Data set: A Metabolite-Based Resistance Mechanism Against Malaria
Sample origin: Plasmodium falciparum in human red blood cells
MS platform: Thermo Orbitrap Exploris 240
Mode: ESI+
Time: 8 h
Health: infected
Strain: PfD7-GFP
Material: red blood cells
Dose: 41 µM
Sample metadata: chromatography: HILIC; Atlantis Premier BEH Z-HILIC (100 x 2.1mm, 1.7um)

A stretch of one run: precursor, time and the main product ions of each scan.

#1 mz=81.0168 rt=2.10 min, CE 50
- (40.0182, 20)
- (54.0338, 11)
- (63.0066, 12)
- (65.9934, 29)
- (81.0170, 100)

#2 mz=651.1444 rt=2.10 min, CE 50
- (315.1653, 8)
- (468.1046, 21)
- (481.1098, 14)
- (482.1197, 30)
- (483.1277, 41)
- (495.1236, 10)
- (496.1375, 12)
- (497.1411, 47)
- (498.1522, 40)
- (541.1330, 17)
- (542.1411, 24)
- (557.1598, 36)
- (581.2588, 9)
- (592.1312, 19)
- (600.1493, 11)
- (615.1689, 100)
- (616.1772, 20)
- (651.1432, 31)

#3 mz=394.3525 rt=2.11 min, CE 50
- (51.1391, 83)
- (52.1177, 73)
- (52.6558, 82)
- (70.8392, 73)
- (93.0216, 77)
- (98.7067, 78)
- (148.3451, 73)
- (323.2538, 100)

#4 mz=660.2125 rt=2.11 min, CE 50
- (483.1227, 45)
- (485.1454, 75)
- (497.1382, 31)
- (498.1471, 100)
- (543.1483, 32)
- (544.1567, 55)
- (557.1642, 81)
- (558.1666, 37)
- (616.1747, 30)
- (617.1810, 26)

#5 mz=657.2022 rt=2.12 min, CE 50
- (69.9737, 100)
- (211.8561, 93)
- (221.9482, 90)
- (348.0165, 91)
- (406.6984, 87)
- (464.2520, 80)

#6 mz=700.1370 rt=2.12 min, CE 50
- (96.0801, 100)
- (560.4871, 99)
- (569.5116, 96)
- (596.0132, 100)
- (643.4308, 99)

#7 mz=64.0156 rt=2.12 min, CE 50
- (42.6553, 90)
- (47.6750, 100)
- (48.9816, 99)
- (58.4412, 87)

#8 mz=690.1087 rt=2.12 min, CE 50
- (183.8231, 41)
- (359.2421, 36)
- (497.1448, 61)
- (498.1482, 79)
- (557.1635, 100)
- (616.1744, 81)

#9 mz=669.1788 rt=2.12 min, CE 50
- (127.1447, 43)
- (332.0343, 36)
- (402.2007, 45)
- (498.1506, 80)
- (557.1616, 100)
- (616.1766, 98)

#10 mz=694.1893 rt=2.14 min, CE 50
- (137.9061, 25)
- (497.1414, 44)
- (498.1509, 70)
- (510.5798, 32)
- (543.6140, 29)
- (557.1619, 83)
- (616.1785, 100)

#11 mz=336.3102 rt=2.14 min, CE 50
- (66.3219, 96)
- (84.3570, 100)
- (120.5324, 96)
- (135.8669, 95)
- (220.3960, 96)

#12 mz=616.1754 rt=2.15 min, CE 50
- (453.0804, 1)
- (455.0959, 1)
- (456.1028, 1)
- (467.0944, 3)
- (468.1028, 5)
- (469.1090, 2)
- (470.1189, 1)
- (471.1254, 2)
- (481.1094, 3)
- (482.1182, 8)
- (483.1259, 14)
- (484.1384, 1)
- (495.1222, 1)
- (496.1341, 4)
- (497.1416, 46)
- (498.1494, 50)
- (557.1624, 50)
- (616.1755, 100)

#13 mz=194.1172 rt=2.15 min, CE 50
- (107.0494, 48)
- (135.0442, 100)
- (157.8785, 22)
- (194.1170, 34)

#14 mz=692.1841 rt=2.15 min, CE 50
- (142.0093, 36)
- (229.7394, 35)
- (497.1396, 64)
- (498.1566, 74)
- (557.1621, 100)
- (616.1787, 86)

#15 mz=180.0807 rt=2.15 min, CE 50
- (48.1481, 60)
- (52.3680, 53)
- (54.5393, 62)
- (77.6978, 58)
- (88.5528, 60)
- (106.8573, 59)
- (143.7450, 71)
- (180.0817, 100)

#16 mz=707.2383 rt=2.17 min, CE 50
- (75.1882, 88)
- (99.2795, 100)
- (117.9279, 75)
- (134.7077, 83)
- (558.1702, 88)

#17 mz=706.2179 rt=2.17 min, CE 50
- (132.9822, 48)
- (497.1374, 74)
- (498.1515, 63)
- (521.1330, 52)
- (616.1718, 100)

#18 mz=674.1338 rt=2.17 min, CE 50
- (201.0566, 31)
- (498.1495, 100)
- (521.1388, 42)
- (543.0180, 34)
- (557.1643, 74)
- (616.1766, 91)

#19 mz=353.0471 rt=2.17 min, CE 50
- (52.6333, 34)
- (58.8843, 40)
- (199.7197, 39)
- (271.0763, 62)
- (353.0487, 100)

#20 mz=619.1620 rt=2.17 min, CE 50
- (263.2695, 8)
- (371.7114, 9)
- (411.4167, 9)
- (486.1306, 15)
- (498.1449, 16)
- (499.1535, 29)
- (500.1532, 67)
- (501.1531, 80)
- (558.1667, 13)
- (560.1675, 100)

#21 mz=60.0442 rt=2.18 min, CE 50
- (42.0338, 1)
- (43.0178, 35)
- (60.0443, 100)

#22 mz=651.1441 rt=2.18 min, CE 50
- (328.8848, 9)
- (467.0910, 10)
- (468.1069, 12)
- (482.1185, 23)
- (483.1288, 43)
- (497.1389, 48)
- (498.1514, 38)
- (541.1326, 18)
- (542.1409, 25)
- (556.1578, 13)
- (557.1592, 51)
- (592.1324, 25)
- (600.1426, 11)
- (615.1705, 100)
- (616.1771, 23)
- (644.1471, 9)
- (651.1430, 23)

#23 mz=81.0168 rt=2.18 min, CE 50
- (42.0337, 7)
- (43.9047, 6)
- (63.0065, 14)
- (65.9936, 29)
- (81.0169, 100)

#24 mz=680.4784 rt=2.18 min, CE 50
- (73.8336, 79)
- (77.9749, 92)
- (80.7084, 94)
- (150.3684, 100)
- (219.2605, 95)
- (571.2564, 97)

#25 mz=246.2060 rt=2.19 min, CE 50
- (56.4223, 73)
- (70.4023, 74)
- (74.6898, 74)
- (119.7019, 76)
- (144.8004, 75)
- (146.1167, 100)
- (146.1974, 76)
- (147.3478, 98)
- (154.9508, 78)
- (246.2076, 95)

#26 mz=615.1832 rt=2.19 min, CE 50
- (69.9284, 3)
- (137.8837, 3)
- (196.1257, 3)
- (364.3978, 3)
- (395.8737, 3)
- (466.1106, 4)
- (467.1086, 5)
- (481.1236, 8)
- (482.1352, 11)
- (483.1301, 6)
- (495.1464, 7)
- (496.1512, 44)
- (497.1553, 64)
- (498.1498, 10)
- (555.1728, 4)
- (556.1702, 61)
- (557.1599, 8)
- (615.1833, 100)

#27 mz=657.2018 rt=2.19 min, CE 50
- (69.1110, 94)
- (69.3697, 85)
- (118.3115, 96)
- (149.6481, 93)
- (176.7674, 99)
- (228.4394, 100)
- (425.5302, 100)

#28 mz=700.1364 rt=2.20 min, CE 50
- (109.8121, 100)
- (206.3168, 100)
- (258.3472, 93)
- (324.8954, 95)
- (365.6172, 99)
- (392.3423, 100)
- (553.6678, 84)

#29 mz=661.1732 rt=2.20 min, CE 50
- (108.9927, 26)
- (139.8427, 27)
- (209.0691, 25)
- (384.2162, 23)
- (483.1275, 42)
- (485.1424, 66)
- (497.1383, 29)
- (498.1499, 100)
- (499.1581, 33)
- (544.1541, 76)
- (557.1680, 75)
- (617.1810, 38)

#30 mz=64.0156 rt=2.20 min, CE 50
- (43.7237, 84)
- (52.0094, 83)
- (55.8958, 100)
- (59.3805, 84)

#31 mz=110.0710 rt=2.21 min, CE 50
- (43.3181, 32)
- (47.5168, 35)
- (83.4672, 36)
- (92.8917, 31)
- (110.0716, 100)

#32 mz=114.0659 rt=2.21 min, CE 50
- (44.0494, 100)
- (114.0659, 87)

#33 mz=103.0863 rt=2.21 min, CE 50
- (47.1234, 100)

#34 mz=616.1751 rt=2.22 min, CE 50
- (456.1054, 1)
- (467.0945, 3)
- (468.1014, 6)
- (469.1108, 2)
- (470.1189, 3)
- (471.1258, 2)
- (481.1090, 3)
- (482.1183, 10)
- (483.1259, 19)
- (484.1356, 2)
- (495.1245, 1)
- (496.1339, 5)
- (497.1415, 61)
- (498.1493, 99)
- (542.1383, 1)
- (543.1480, 1)
- (557.1624, 96)
- (616.1753, 100)

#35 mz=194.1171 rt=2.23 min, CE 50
- (47.9280, 22)
- (99.0755, 24)
- (107.0493, 32)
- (135.0443, 100)
- (194.1181, 50)

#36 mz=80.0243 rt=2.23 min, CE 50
- (46.9736, 19)
- (80.0250, 100)

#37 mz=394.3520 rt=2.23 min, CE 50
- (228.7554, 64)
- (235.0095, 70)
- (314.7640, 66)
- (323.2578, 59)
- (340.8640, 63)
- (394.3464, 100)

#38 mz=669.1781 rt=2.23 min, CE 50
- (76.9960, 50)
- (83.0412, 63)
- (143.9765, 46)
- (498.1526, 78)
- (512.9016, 48)
- (616.1805, 100)

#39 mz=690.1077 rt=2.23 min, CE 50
- (89.9452, 35)
- (276.2490, 42)
- (299.7220, 34)
- (557.1650, 100)
- (616.1765, 71)

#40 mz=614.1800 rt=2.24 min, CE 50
- (111.9946, 1)
- (395.4841, 2)
- (411.5056, 1)
- (465.0951, 2)
- (466.1086, 6)
- (479.1179, 4)
- (480.1215, 7)
- (481.1315, 13)
- (494.1377, 4)
- (495.1468, 46)
- (495.2214, 1)
- (496.0609, 3)
- (496.1543, 76)
- (541.1550, 2)
- (555.1666, 79)
- (555.2763, 3)
- (614.1803, 100)

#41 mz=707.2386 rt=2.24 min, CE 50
- (77.0913, 100)
- (82.3495, 86)
- (82.3562, 78)
- (174.5912, 90)
- (183.6980, 86)
- (283.0668, 84)
- (687.0186, 93)

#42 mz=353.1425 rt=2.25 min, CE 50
- (54.0561, 29)
- (112.4881, 24)
- (122.6536, 34)
- (135.7520, 31)
- (213.4262, 29)
- (353.1403, 100)

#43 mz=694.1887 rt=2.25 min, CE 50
- (89.0739, 46)
- (102.8831, 42)
- (193.9594, 47)
- (258.1412, 47)
- (328.1404, 46)
- (365.4093, 48)
- (498.1512, 96)
- (557.1655, 77)
- (561.9542, 52)
- (616.1707, 100)

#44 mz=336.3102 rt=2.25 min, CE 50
- (61.9555, 88)
- (66.5832, 83)
- (66.6466, 87)
- (139.9964, 100)
- (237.1842, 90)
- (240.5384, 92)
- (306.4466, 97)

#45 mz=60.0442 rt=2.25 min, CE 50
- (42.0337, 1)
- (43.0178, 35)
- (60.0443, 100)

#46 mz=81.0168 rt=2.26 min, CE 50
- (40.0182, 21)
- (51.9123, 7)
- (54.0339, 15)
- (63.0066, 7)
- (65.9934, 19)
- (81.0169, 100)

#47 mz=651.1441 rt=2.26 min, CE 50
- (74.9570, 10)
- (126.8280, 10)
- (290.0778, 12)
- (481.1044, 13)
- (482.1210, 34)
- (483.1267, 45)
- (497.1379, 66)
- (498.1479, 51)
- (503.1890, 11)
- (541.1351, 19)
- (542.1404, 37)
- (556.1607, 15)
- (557.1619, 43)
- (592.1327, 21)
- (615.1659, 100)
- (651.1386, 16)

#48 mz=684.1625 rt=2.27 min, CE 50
- (104.1378, 18)
- (498.1523, 22)
- (521.1398, 100)
- (537.1990, 17)
- (594.1639, 76)
- (656.1644, 39)

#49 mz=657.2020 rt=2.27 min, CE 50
- (70.6521, 72)
- (94.6237, 80)
- (135.5361, 82)
- (157.9731, 83)
- (183.7254, 83)
- (228.0620, 89)
- (228.4159, 78)
- (515.6804, 100)

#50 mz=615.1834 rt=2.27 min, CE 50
- (88.0376, 4)
- (97.0303, 5)
- (361.7080, 4)
- (463.7269, 5)
- (481.1273, 11)
- (482.1333, 15)
- (495.1445, 11)
- (496.1501, 54)
- (497.1548, 75)
- (498.1505, 21)
- (555.1704, 6)
- (556.1699, 67)
- (557.1646, 12)
- (615.1838, 100)

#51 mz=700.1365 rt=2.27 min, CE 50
- (110.9685, 100)
- (111.8988, 97)
- (118.3348, 93)
- (255.6815, 96)
- (396.4889, 93)

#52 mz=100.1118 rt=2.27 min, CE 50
- (83.0857, 34)
- (100.1122, 100)

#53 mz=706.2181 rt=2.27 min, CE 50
- (84.0173, 43)
- (202.2533, 41)
- (557.1666, 100)
- (593.1625, 62)
- (697.1994, 54)

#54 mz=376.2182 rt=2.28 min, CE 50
- (83.8651, 84)
- (94.8656, 98)
- (160.8215, 95)
- (346.9965, 100)
- (348.3170, 94)

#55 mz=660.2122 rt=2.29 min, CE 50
- (87.9277, 30)
- (147.1531, 32)
- (189.8799, 39)
- (233.9710, 39)
- (283.3119, 32)
- (483.1309, 41)
- (484.1362, 53)
- (485.1422, 93)
- (497.1441, 59)
- (498.1493, 100)
- (544.1516, 88)
- (557.1663, 74)
- (617.1802, 53)

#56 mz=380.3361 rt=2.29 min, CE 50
- (289.0662, 91)
- (293.1713, 100)
- (295.8055, 84)
- (304.1542, 90)

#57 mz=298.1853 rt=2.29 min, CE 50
- (50.0912, 85)
- (60.2405, 69)
- (61.9029, 71)
- (197.4611, 100)

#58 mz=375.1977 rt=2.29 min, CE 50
- (60.5802, 80)
- (61.7253, 100)
- (97.3787, 72)
- (106.9092, 77)
- (116.3300, 87)
- (188.6360, 80)
- (207.8012, 77)
- (310.7737, 100)

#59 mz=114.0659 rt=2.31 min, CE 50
- (44.0494, 100)
- (114.0660, 94)

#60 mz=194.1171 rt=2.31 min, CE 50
- (58.0651, 29)
- (135.0444, 100)
- (189.0810, 27)
- (194.1181, 64)

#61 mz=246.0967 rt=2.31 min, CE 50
- (52.4536, 100)
- (74.5940, 97)

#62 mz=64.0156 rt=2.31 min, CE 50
- (50.9017, 100)
- (52.3694, 84)

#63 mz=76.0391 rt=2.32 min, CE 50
- (44.9750, 33)
- (76.0393, 100)

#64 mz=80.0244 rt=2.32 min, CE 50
- (65.0012, 23)
- (80.0250, 100)

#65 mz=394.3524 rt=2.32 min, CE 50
- (79.3084, 73)
- (175.5624, 88)
- (266.9854, 72)
- (394.3486, 100)

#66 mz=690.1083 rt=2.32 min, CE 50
- (497.1437, 66)
- (498.1520, 84)
- (539.8452, 49)
- (557.1648, 96)
- (616.1813, 100)

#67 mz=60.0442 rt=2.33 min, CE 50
- (42.0338, 1)
- (43.0178, 37)
- (60.0443, 100)

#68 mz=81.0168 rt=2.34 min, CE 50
- (40.0182, 22)
- (54.0338, 14)
- (63.0063, 11)
- (65.9936, 26)
- (81.0170, 100)

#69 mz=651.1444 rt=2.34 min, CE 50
- (243.9504, 13)
- (481.1119, 14)
- (482.1196, 33)
- (483.1279, 42)
- (497.1438, 52)
- (498.1469, 46)
- (541.1327, 17)
- (542.1395, 23)
- (556.1571, 25)
- (557.1600, 59)
- (592.1302, 25)
- (615.1655, 100)
- (616.1736, 24)
- (651.1445, 21)

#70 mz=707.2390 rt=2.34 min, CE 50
- (75.7052, 79)
- (88.5212, 100)
- (167.0529, 99)
- (184.4298, 79)
- (214.5465, 85)
- (380.7589, 76)

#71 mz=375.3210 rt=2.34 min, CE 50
- (51.4807, 98)
- (92.1485, 100)
- (176.9100, 97)
- (212.8990, 94)

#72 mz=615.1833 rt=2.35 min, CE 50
- (304.0786, 4)
- (371.2310, 4)
- (467.1093, 6)
- (481.1291, 7)
- (482.1310, 6)
- (496.1486, 38)
- (497.1556, 51)
- (498.1504, 13)
- (555.1640, 7)
- (556.1711, 62)
- (557.1650, 10)
- (615.1825, 100)

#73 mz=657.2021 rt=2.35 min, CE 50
- (221.8425, 93)
- (259.6324, 85)
- (577.7324, 100)

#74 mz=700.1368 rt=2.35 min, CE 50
- (74.0081, 100)
- (88.3242, 83)
- (167.1909, 68)
- (408.5370, 69)
